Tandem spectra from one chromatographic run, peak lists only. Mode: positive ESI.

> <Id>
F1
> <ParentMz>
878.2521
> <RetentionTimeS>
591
149.0197|344
299.0491|395
355.0593|999
356.0597|364
359.0231|270
371.0903|253
415.0302|272
519.1030|263
520.1074|251
541.1165|340
563.0792|249
593.1174|257
875.6635|310
878.2482|528
END

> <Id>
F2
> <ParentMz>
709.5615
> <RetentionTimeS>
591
203.1579|7
269.2118|5
331.2557|15
667.3652|8
707.1703|24
709.5610|999
END

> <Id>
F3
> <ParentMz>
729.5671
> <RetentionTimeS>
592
142.9113|29
281.2325|16
664.4572|8
726.5852|14
727.5478|15
729.5668|999
END

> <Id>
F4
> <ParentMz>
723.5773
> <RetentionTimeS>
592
84.0099|6
130.0235|10
147.0579|6
203.1610|8
282.2403|7
331.2521|25
437.3304|6
438.3337|8
685.4328|9
686.4210|9
720.5787|9
721.5031|10
721.5849|10
723.5759|999
END

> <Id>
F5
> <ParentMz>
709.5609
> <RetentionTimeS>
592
667.3627|7
707.1703|21
709.5604|999
END

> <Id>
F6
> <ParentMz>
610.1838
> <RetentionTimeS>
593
149.0193|128
167.0318|129
221.0659|197
239.0781|360
266.9844|121
281.0366|113
284.9961|307
299.0492|321
355.0603|999
356.0607|335
357.0588|176
400.9773|85
415.0300|99
418.9888|113
END

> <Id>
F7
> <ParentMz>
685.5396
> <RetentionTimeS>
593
682.5531|6
683.5363|19
685.5394|999
END

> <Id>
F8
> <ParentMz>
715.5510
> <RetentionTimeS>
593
129.0380|15
147.0504|16
281.2337|105
284.9927|17
342.2950|16
355.0532|16
359.0279|24
413.3137|16
429.0801|18
711.5609|36
712.5643|270
713.5176|45
713.5597|89
715.5510|999
END

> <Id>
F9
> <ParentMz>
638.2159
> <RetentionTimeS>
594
255.2143|67
283.2484|59
311.2855|37
355.0622|92
355.2216|58
395.1763|102
578.3482|34
634.5048|38
635.1120|56
635.1492|65
635.4465|42
635.5233|999
636.4372|35
636.5291|659
END

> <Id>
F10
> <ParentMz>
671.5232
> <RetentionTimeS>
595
281.2309|10
668.5388|6
671.5229|999
END

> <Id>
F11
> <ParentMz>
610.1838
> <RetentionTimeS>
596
149.0194|163
167.0321|149
221.0658|226
239.0780|390
266.9843|162
281.0372|167
284.9962|380
299.0491|390
355.0602|999
356.0608|347
357.0587|180
400.9776|109
415.0303|102
418.9886|136
END

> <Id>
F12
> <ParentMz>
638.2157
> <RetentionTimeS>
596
239.0776|25
283.2511|30
299.0484|32
355.0608|75
383.2537|21
395.1759|38
635.1472|23
635.5236|999
635.9419|24
636.1024|23
636.1414|29
636.4378|28
636.5249|566
638.2134|42
END

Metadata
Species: Rivulariaceae (cyanobacteria)
MS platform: maXis
Method: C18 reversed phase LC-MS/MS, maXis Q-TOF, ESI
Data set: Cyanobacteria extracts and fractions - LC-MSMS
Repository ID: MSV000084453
